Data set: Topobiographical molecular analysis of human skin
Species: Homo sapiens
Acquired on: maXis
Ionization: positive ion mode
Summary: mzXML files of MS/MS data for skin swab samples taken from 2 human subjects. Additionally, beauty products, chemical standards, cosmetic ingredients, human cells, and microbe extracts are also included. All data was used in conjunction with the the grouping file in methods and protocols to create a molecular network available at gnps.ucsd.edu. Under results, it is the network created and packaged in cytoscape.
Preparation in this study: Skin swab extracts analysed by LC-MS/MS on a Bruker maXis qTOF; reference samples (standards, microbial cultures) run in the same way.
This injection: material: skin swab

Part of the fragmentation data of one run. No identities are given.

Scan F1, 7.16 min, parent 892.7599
117.094 18
118.099 18
132.074 23
134.045 18
162.118 18
309.190 21
314.169 18
330.301 18
345.190 18
360.246 18
380.234 18
397.241 20
411.311 20
423.317 18
530.327 22
739.544 22
772.895 21
811.648 18
875.634 100
876.639 62
877.631 28
889.655 19

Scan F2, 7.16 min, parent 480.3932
133.087 9
134.898 7
177.109 7
243.149 10
329.305 8
370.740 8
373.212 28
374.229 9
460.326 7
460.817 8
460.844 9
468.836 56
469.345 43
469.847 39
470.350 12
471.323 100
471.821 37
472.320 19
472.827 9
477.357 48
477.855 29
478.355 32

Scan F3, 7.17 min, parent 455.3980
102.068 5
133.086 8
177.109 7
221.135 5
243.146 7
254.142 10
276.152 5
285.281 8
340.205 5
348.723 5
349.223 5
351.200 10
435.366 7
437.245 6
438.319 8
446.831 100
447.332 68
447.836 20
448.327 5
449.310 66
449.812 28
450.312 6

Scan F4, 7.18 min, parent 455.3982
133.084 11
141.116 11
144.073 9
177.112 6
221.137 8
232.130 8
245.226 10
254.144 8
285.282 6
325.287 12
330.240 7
340.207 17
348.723 14
351.200 11
369.307 9
438.326 17
446.832 100
447.332 42
447.835 13
448.334 8
449.307 81
449.813 28

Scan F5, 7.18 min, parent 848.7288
93.901 17
106.040 19
133.085 57
137.096 20
158.016 19
175.095 19
177.112 35
178.115 16
221.136 35
235.122 18
285.285 41
309.194 19
353.215 26
385.310 20
397.246 24
485.326 20
573.328 19
776.747 18
831.599 100
832.618 81
845.390 20
845.431 35

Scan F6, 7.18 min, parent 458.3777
133.088 30
177.118 16
188.109 16
285.217 14
308.222 15
325.285 15
333.184 13
340.708 18
348.719 17
351.199 65
377.206 18
437.232 14
439.356 17
446.833 49
447.331 44
447.834 24
449.308 100
449.810 100
450.309 26
455.340 26
455.853 23
456.344 16

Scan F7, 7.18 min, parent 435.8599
133.087 14
177.113 13
221.139 11
233.071 8
243.153 14
254.143 10
285.279 7
318.199 24
318.694 13
319.200 11
329.185 39
377.221 12
413.277 8
416.806 12
424.820 46
425.321 54
425.823 20
427.295 100
427.797 53
428.299 13
433.335 7
433.824 9

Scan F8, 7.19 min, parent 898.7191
125.097 35
161.062 32
169.101 30
171.113 36
179.119 30
239.191 39
337.113 32
340.687 45
400.228 30
438.734 33
447.271 30
527.433 33
529.087 30
613.809 33
670.406 33
741.340 38
767.597 38
806.937 36
841.394 36
873.514 33
894.668 100
895.651 41

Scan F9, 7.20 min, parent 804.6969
133.088 30
161.114 11
163.084 12
177.111 21
221.147 12
241.253 12
265.167 20
285.280 14
309.190 17
329.302 13
330.303 16
337.103 17
373.338 11
377.208 12
396.368 11
441.274 12
547.314 12
691.372 12
787.575 100
788.579 56
789.590 13
790.594 15

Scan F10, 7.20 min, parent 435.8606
144.076 5
199.122 9
210.107 6
233.067 6
240.111 5
241.253 7
277.099 6
285.270 5
318.192 13
326.707 13
329.186 19
329.690 8
418.268 5
424.818 19
425.317 13
425.816 7
427.294 100
427.799 21
428.300 13
428.806 5
433.334 11
434.336 10

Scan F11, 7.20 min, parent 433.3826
109.107 10
133.085 11
177.116 15
188.099 11
195.125 10
205.095 10
221.139 10
232.127 18
276.156 11
297.759 12
298.170 19
318.191 21
327.205 11
329.186 43
371.273 11
416.306 26
424.822 92
425.317 53
425.824 22
426.309 12
427.295 100
427.798 29

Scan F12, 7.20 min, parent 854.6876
147.082 28
207.113 29
215.028 28
245.153 34
297.265 27
326.978 27
389.219 29
455.140 30
572.305 28
663.193 28
669.753 30
680.846 29
699.473 28
836.960 29
850.630 100
851.506 38
851.642 99
852.261 34
852.477 46
852.563 28
852.652 38
852.754 33
